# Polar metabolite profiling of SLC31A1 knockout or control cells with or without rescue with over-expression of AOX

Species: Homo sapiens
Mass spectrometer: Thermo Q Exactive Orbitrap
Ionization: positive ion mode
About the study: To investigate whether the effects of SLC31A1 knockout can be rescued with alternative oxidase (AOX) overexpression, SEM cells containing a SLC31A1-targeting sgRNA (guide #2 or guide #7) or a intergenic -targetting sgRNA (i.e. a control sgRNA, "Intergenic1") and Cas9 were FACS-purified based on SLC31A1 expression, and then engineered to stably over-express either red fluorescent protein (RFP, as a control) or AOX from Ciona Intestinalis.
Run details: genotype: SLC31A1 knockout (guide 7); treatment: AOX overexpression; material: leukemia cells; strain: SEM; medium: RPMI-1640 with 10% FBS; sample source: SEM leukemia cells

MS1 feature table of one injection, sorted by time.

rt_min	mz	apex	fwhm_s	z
1.61	84.731	1.6e5	7	-
1.61	88.288	1.5e5	13	-
1.61	303.231	1.5e5	9	-
1.61	764.550	1.5e5	7	-
1.61	392.253	1.5e5	22	-
1.61	78.503	1.4e5	7	-
1.61	87.734	1.4e5	7	-
1.61	82.951	1.3e5	33	-
1.61	92.956	1.3e5	15	-
1.61	354.336	1.2e5	22	-
1.61	84.283	1.2e5	19	-
1.61	88.512	1.1e5	25	-
1.61	846.590	1.1e5	9	-
1.61	778.531	1.0e5	15	-
1.61	664.525	1.0e5	13	-
1.61	82.955	9.9e4	10	-
1.61	692.516	9.0e4	21	-
1.61	89.952	8.7e4	7	-
1.61	93.068	8.3e4	7	-
1.61	85.842	8.3e4	9	-
1.61	81.617	8.2e4	7	-
1.61	81.170	7.4e4	12	-
1.63	432.236	2.8e5	16	-
1.63	327.007	2.6e5	31	-
1.63	678.498	2.2e5	16	-
1.63	308.279	2.1e5	13	-
1.63	473.263	1.8e5	13	-
1.63	279.159	1.7e5	18	-
1.63	78.173	1.7e5	15	-
1.63	558.316	1.7e5	13	-
1.63	237.112	1.6e5	15	-
1.63	399.324	1.4e5	13	-
1.63	77.038	1.1e5	24	-
1.63	79.840	1.0e5	7	-
1.63	255.123	1.0e5	10	-
1.63	401.205	8.5e4	16	-
1.63	293.174	7.8e4	21	-
1.63	82.727	7.7e4	12	-
1.63	806.598	7.1e4	12	-
1.66	380.329	2.8e5	15	-
1.66	329.004	2.1e5	18	-
1.66	742.570	2.0e5	19	-
1.66	554.285	1.8e5	7	-
1.66	662.436	1.8e5	12	-
1.66	556.300	1.7e5	9	-
1.66	740.554	1.4e5	19	-
1.66	291.253	1.3e5	31	-
1.66	760.634	1.3e5	19	-
1.66	209.117	1.2e5	16	-
1.66	508.303	1.2e5	12	-
1.66	704.482	1.2e5	16	-
1.66	305.268	1.2e5	16	-
1.66	728.553	1.1e5	31	-
1.66	322.294	1.1e5	28	-
1.66	294.263	1.0e5	7	-
1.66	90.064	8.9e4	27	-
1.66	313.321	8.8e4	12	-
1.66	269.211	7.8e4	21	-
1.68	801.614	2.5e5	27	-
1.68	264.159	2.2e5	28	-
1.68	760.648	2.2e5	21	-
1.68	294.226	2.1e5	10	-
1.68	184.069	1.8e5	21	-
1.68	84.618	1.7e5	25	-
1.68	368.263	1.7e5	12	-
1.68	387.192	1.6e5	15	-
1.68	84.731	1.4e5	13	-
1.68	87.509	1.4e5	21	-
1.68	384.294	1.3e5	13	-
1.68	749.577	1.2e5	37	-
1.68	354.247	1.2e5	12	-
1.68	373.175	1.2e5	19	-
1.68	310.222	1.1e5	24	-
1.68	415.320	1.1e5	12	-
1.68	648.420	1.0e5	16	-
1.68	890.655	9.8e4	30	-
1.68	825.651	9.0e4	31	-
1.68	620.387	8.2e4	10	-
1.68	277.237	7.8e4	25	-
1.68	818.634	6.6e4	15	-
1.68	666.431	6.5e4	7	-
1.71	550.351	2.9e5	9	-
1.71	864.638	2.9e5	22	-
1.71	689.552	2.7e5	13	-
1.71	622.403	2.3e5	12	-
1.71	731.601	2.1e5	40	-
1.71	209.154	2.0e5	40	-
1.71	87.734	1.9e5	10	-
1.71	293.195	1.8e5	12	-
1.71	78.285	1.5e5	16	-
1.71	279.180	1.4e5	19	-
1.71	81.618	1.2e5	30	-
1.71	729.587	1.1e5	22	-
1.71	296.206	7.4e4	10	-
1.73	192.138	1.8e5	31	-
1.73	277.200	1.4e5	13	-
1.73	524.335	1.4e5	9	-
1.73	594.375	1.3e5	18	-
1.73	101.060	1.2e5	89	-
1.73	155.107	8.5e4	45	-
1.73	265.164	7.9e4	10	-
1.76	239.128	1.9e5	33	-
1.76	636.419	1.7e5	15	-
1.76	123.080	1.5e5	51	-
1.76	326.253	1.5e5	15	-
1.76	717.586	1.3e5	22	-
1.76	605.549	1.2e5	28	-
1.76	330.336	9.7e4	21	-
1.76	502.293	9.2e4	6	-
1.76	167.107	7.0e4	43	-
1.76	269.138	7.0e4	28	-
1.78	358.367	2.5e5	13	-
1.78	608.391	1.9e5	19	-
1.78	510.391	8.1e4	10	-
1.78	510.355	7.3e4	7	-
1.81	295.210	1.6e5	28	-
1.81	482.323	1.2e5	18	-
1.81	195.138	9.7e4	45	-
1.83	380.166	9.5e4	49	-
1.83	194.085	4.8e4	21	-
1.85	824.646	1.7e5	46	-
1.85	179.126	8.8e4	117	-
1.85	843.656	8.8e4	33	-
1.85	297.134	6.8e4	22	-
1.85	290.269	5.8e4	44	-
1.88	501.114	1.4e5	34	-
1.88	841.640	1.2e5	49	-
1.88	285.094	9.5e4	80	-
1.88	255.159	5.7e4	18	-
1.88	865.572	5.1e4	12	-
1.90	811.663	1.4e5	42	-
1.90	476.305	1.2e5	25	-
1.90	802.622	1.2e5	45	1
1.90	487.098	9.0e4	36	-
1.90	256.227	8.6e4	40	-
1.90	237.185	8.0e4	24	-
1.90	272.186	7.4e4	42	-
1.90	255.123	6.8e4	16	-
1.90	242.175	5.8e4	65	-
1.93	816.638	2.4e5	54	-
1.93	730.569	2.1e5	48	-
1.93	87.734	1.9e5	10	-
1.93	432.279	1.6e5	25	-
1.93	842.653	1.4e5	40	-
1.93	207.124	1.0e5	89	-
1.93	520.332	9.6e4	22	-
1.93	144.138	7.0e4	125	-
1.93	564.357	5.4e4	7	-
1.95	278.094	7.7e4	28	-
1.98	214.180	2.1e5	60	-
1.98	139.075	6.7e4	43	-
2.00	473.082	1.8e5	22	-
2.00	356.013	1.6e5	19	-
2.00	357.087	1.5e5	36	-
2.00	163.133	1.4e5	45	-
2.00	378.986	1.3e5	31	-
2.00	352.131	1.3e5	42	-
2.00	254.211	9.2e4	22	-
2.00	972.727	9.1e4	34	-
2.00	286.249	8.4e4	24	-
2.00	785.646	6.5e4	35	-
2.00	191.143	6.4e4	26	-
2.00	800.644	5.4e4	30	-
2.00	400.253	5.0e4	10	-
2.00	733.584	4.9e4	12	-
2.03	775.633	2.4e5	51	-
2.03	250.063	1.8e5	21	-
2.03	193.159	1.4e5	49	-
2.03	817.644	1.2e5	40	-
2.03	207.159	1.0e5	36	-
2.03	175.148	9.6e4	42	-
2.03	114.037	5.3e4	12	-
2.03	252.060	4.8e4	12	-
2.05	252.188	9.5e4	34	-
2.05	91.054	6.9e4	34	-
2.05	241.170	6.8e4	22	-
2.05	774.534	6.5e4	39	-
2.05	225.196	5.6e4	13	-
2.05	313.176	4.8e4	10	-
2.05	258.206	4.6e4	16	-
2.08	169.086	6.1e4	62	-
2.10	198.185	2.5e5	27	-
2.10	237.169	2.2e5	28	-
2.10	211.169	1.4e5	51	-
2.10	180.175	1.4e5	21	-
2.10	302.243	1.2e5	25	-
2.10	393.158	9.9e4	33	-
2.10	208.170	8.7e4	34	-
2.10	517.121	7.8e4	15	-
2.10	181.159	7.0e4	33	-
2.10	457.303	5.9e4	12	-
2.10	150.027	4.6e4	9	-
2.13	388.253	2.2e5	25	-
2.13	309.126	1.8e5	19	-
2.13	216.196	1.4e5	36	-
2.13	180.102	1.3e5	30	-
2.13	648.625	1.0e5	34	-
2.13	223.154	8.9e4	18	-
2.13	312.114	7.5e4	60	-
2.13	270.170	7.3e4	25	-
